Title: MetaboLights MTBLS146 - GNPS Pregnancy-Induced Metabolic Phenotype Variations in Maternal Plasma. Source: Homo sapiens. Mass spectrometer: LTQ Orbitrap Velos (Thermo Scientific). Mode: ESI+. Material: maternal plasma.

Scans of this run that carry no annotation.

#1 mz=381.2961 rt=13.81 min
  131.148 (3)
  133.165 (5)
  159.196 (3)
  163.188 (5)
  171.161 (3)
  181.158 (3)
  210.152 (8)
  255.275 (11)
  257.231 (3)
  269.277 (5)
  283.320 (56)
  291.232 (3)
  293.209 (4)
  305.362 (9)
  309.294 (3)
  321.302 (100)
  322.034 (8)
  325.219 (7)
  335.324 (22)
  336.335 (11)
  337.386 (3)
  339.360 (5)
  345.311 (36)
  349.292 (28)
  350.217 (3)
  351.426 (5)
  353.112 (4)
  353.982 (3)

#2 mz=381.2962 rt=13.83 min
  173.091 (3)
  189.205 (7)
  199.058 (3)
  210.052 (3)
  213.164 (3)
  241.201 (3)
  251.225 (3)
  255.221 (11)
  269.154 (4)
  280.236 (3)
  283.276 (42)
  293.141 (3)
  301.285 (7)
  305.224 (6)
  311.324 (4)
  321.276 (100)
  322.299 (3)
  325.133 (6)
  335.299 (20)
  336.228 (10)
  337.143 (7)
  338.187 (4)
  339.286 (3)
  345.222 (32)
  349.221 (22)
  353.268 (4)
  362.302 (3)
  363.357 (29)

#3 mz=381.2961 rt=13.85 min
  173.065 (3)
  187.201 (4)
  189.229 (8)
  210.082 (6)
  211.147 (3)
  213.162 (4)
  241.246 (4)
  255.286 (11)
  265.324 (4)
  268.984 (7)
  283.263 (48)
  291.255 (3)
  293.262 (4)
  297.367 (3)
  301.370 (6)
  321.312 (100)
  323.327 (3)
  325.253 (5)
  335.301 (23)
  336.282 (7)
  337.284 (5)
  339.373 (3)
  345.343 (38)
  348.307 (3)
  349.297 (12)
  351.351 (3)
  353.297 (5)
  363.366 (43)

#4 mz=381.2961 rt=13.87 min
  133.111 (3)
  147.188 (3)
  187.202 (5)
  201.178 (3)
  241.252 (4)
  269.329 (3)
  281.230 (3)
  283.342 (50)
  285.283 (5)
  291.257 (5)
  297.353 (5)
  311.387 (4)
  319.238 (3)
  321.314 (100)
  322.126 (4)
  323.349 (4)
  325.268 (7)
  334.751 (3)
  335.367 (21)
  345.303 (33)
  349.275 (18)
  350.693 (4)
  351.365 (3)
  353.359 (3)
  361.209 (3)
  362.415 (5)
  363.443 (45)
  364.303 (4)

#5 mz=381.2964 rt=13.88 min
  187.198 (6)
  189.203 (6)
  239.126 (4)
  255.221 (12)
  269.167 (5)
  271.323 (4)
  279.226 (4)
  283.255 (49)
  293.203 (4)
  297.264 (3)
  301.338 (5)
  305.290 (7)
  311.379 (4)
  321.274 (100)
  321.988 (8)
  323.285 (4)
  324.219 (4)
  325.230 (7)
  335.193 (23)
  336.273 (11)
  338.295 (4)
  345.235 (40)
  349.208 (22)
  351.234 (5)
  353.222 (3)
  363.352 (37)
  364.261 (4)
  365.325 (4)

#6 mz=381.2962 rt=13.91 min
  187.156 (4)
  189.204 (11)
  210.071 (8)
  213.164 (3)
  241.268 (3)
  255.242 (9)
  269.203 (5)
  281.233 (3)
  283.284 (53)
  283.958 (4)
  293.259 (6)
  307.255 (4)
  311.326 (5)
  321.320 (100)
  322.146 (5)
  323.275 (5)
  325.336 (10)
  335.289 (31)
  336.334 (11)
  337.301 (8)
  345.242 (51)
  348.342 (3)
  349.244 (19)
  350.407 (3)
  351.368 (9)
  353.338 (4)
  363.405 (50)
  365.376 (5)

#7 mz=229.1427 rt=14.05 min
  101.126 (2)
  111.111 (8)
  129.103 (37)
  141.183 (5)
  147.099 (45)
  173.076 (2)
  187.128 (7)
  193.200 (10)
  197.025 (6)
  199.023 (7)
  201.074 (6)
  211.140 (100)
  212.137 (2)

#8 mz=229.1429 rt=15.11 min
  111.125 (6)
  129.102 (39)
  141.125 (3)
  147.091 (41)
  187.115 (3)
  193.145 (10)
  197.102 (6)
  199.047 (4)
  201.112 (2)
  211.159 (100)

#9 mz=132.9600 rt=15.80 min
  86.101 (3)
  87.109 (10)
  88.062 (3)
  88.996 (100)
  101.039 (37)
  105.049 (4)

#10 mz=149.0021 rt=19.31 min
  107.108 (11)
  117.060 (21)
  121.047 (100)
  131.094 (5)

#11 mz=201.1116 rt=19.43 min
  101.101 (4)
  111.058 (29)
  129.045 (90)
  147.065 (7)
  155.130 (3)
  157.024 (3)
  169.014 (14)
  173.002 (6)
  183.079 (100)

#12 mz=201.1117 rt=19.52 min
  101.107 (4)
  111.073 (29)
  129.055 (99)
  147.064 (7)
  155.023 (3)
  157.098 (3)
  165.121 (3)
  168.997 (15)
  173.033 (6)
  183.103 (100)

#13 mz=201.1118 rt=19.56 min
  111.118 (30)
  129.076 (96)
  147.069 (7)
  155.077 (3)
  157.082 (2)
  169.006 (15)
  173.032 (6)
  183.104 (100)

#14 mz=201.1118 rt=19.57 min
  101.107 (4)
  111.088 (26)
  129.086 (96)
  147.073 (7)
  155.041 (3)
  157.107 (3)
  169.031 (16)
  173.021 (8)
  183.122 (100)

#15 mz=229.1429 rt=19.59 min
  101.121 (3)
  111.109 (7)
  129.101 (41)
  141.092 (5)
  147.073 (47)
  193.109 (12)
  197.046 (4)
  211.130 (100)

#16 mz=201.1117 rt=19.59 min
  111.102 (28)
  129.108 (94)
  147.058 (7)
  153.087 (2)
  155.063 (3)
  156.993 (3)
  165.146 (2)
  169.024 (15)
  173.049 (6)
  183.097 (100)

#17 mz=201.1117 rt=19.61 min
  101.109 (4)
  111.095 (29)
  129.087 (100)
  147.079 (7)
  155.008 (4)
  157.031 (3)
  165.074 (3)
  168.998 (12)
  172.999 (6)
  183.057 (99)

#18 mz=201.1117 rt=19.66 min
  111.107 (30)
  129.089 (97)
  147.108 (7)
  153.165 (2)
  155.070 (4)
  165.138 (2)
  169.038 (15)
  173.034 (7)
  183.129 (100)

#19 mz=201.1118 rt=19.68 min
  101.117 (5)
  111.125 (31)
  129.094 (100)
  147.114 (7)
  155.005 (4)
  157.040 (3)
  165.082 (2)
  169.041 (16)
  173.055 (6)
  183.134 (99)

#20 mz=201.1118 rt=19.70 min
  101.090 (3)
  111.113 (29)
  129.111 (100)
  147.115 (7)
  153.102 (2)
  155.074 (3)
  157.012 (3)
  165.202 (2)
  169.058 (15)
  173.158 (6)
  183.113 (99)

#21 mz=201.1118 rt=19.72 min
  101.112 (5)
  111.109 (32)
  129.088 (100)
  147.075 (7)
  153.142 (2)
  155.047 (3)
  157.104 (3)
  165.113 (3)
  169.043 (16)
  173.040 (6)
  183.088 (99)

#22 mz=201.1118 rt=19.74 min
  101.103 (4)
  111.068 (28)
  129.069 (100)
  147.031 (7)
  155.133 (3)
  157.004 (2)
  165.105 (3)
  169.007 (13)
  173.026 (6)
  183.080 (100)
  183.787 (3)

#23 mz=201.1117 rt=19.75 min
  111.113 (27)
  129.090 (100)
  147.115 (7)
  153.127 (2)
  155.128 (4)
  157.016 (3)
  165.106 (2)
  169.022 (14)
  173.045 (4)
  183.103 (99)

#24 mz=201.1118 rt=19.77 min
  111.119 (30)
  129.088 (98)
  147.096 (8)
  155.037 (4)
  157.033 (2)
  165.173 (2)
  169.054 (14)
  173.096 (6)
  183.115 (100)

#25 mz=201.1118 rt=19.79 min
  111.076 (28)
  129.053 (99)
  147.149 (7)
  155.088 (3)
  157.068 (3)
  159.155 (2)
  165.173 (2)
  169.026 (14)
  172.989 (6)
  183.080 (100)

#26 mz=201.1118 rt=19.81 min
  111.093 (32)
  129.082 (100)
  147.089 (8)
  153.165 (2)
  155.007 (4)
  157.007 (3)
  165.091 (3)
  169.051 (16)
  173.064 (6)
  183.120 (99)

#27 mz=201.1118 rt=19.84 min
  101.107 (4)
  111.067 (30)
  129.051 (100)
  147.077 (9)
  155.017 (3)
  169.008 (14)
  173.021 (7)
  183.097 (100)

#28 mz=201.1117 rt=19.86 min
  101.129 (4)
  111.103 (28)
  129.060 (97)
  147.076 (7)
  155.051 (3)
  156.995 (3)
  165.201 (2)
  169.034 (13)
  173.088 (4)
  183.130 (100)

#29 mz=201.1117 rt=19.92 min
  111.109 (30)
  129.068 (100)
  147.093 (6)
  155.096 (3)
  156.984 (2)
  168.991 (14)
  173.024 (6)
  183.120 (98)
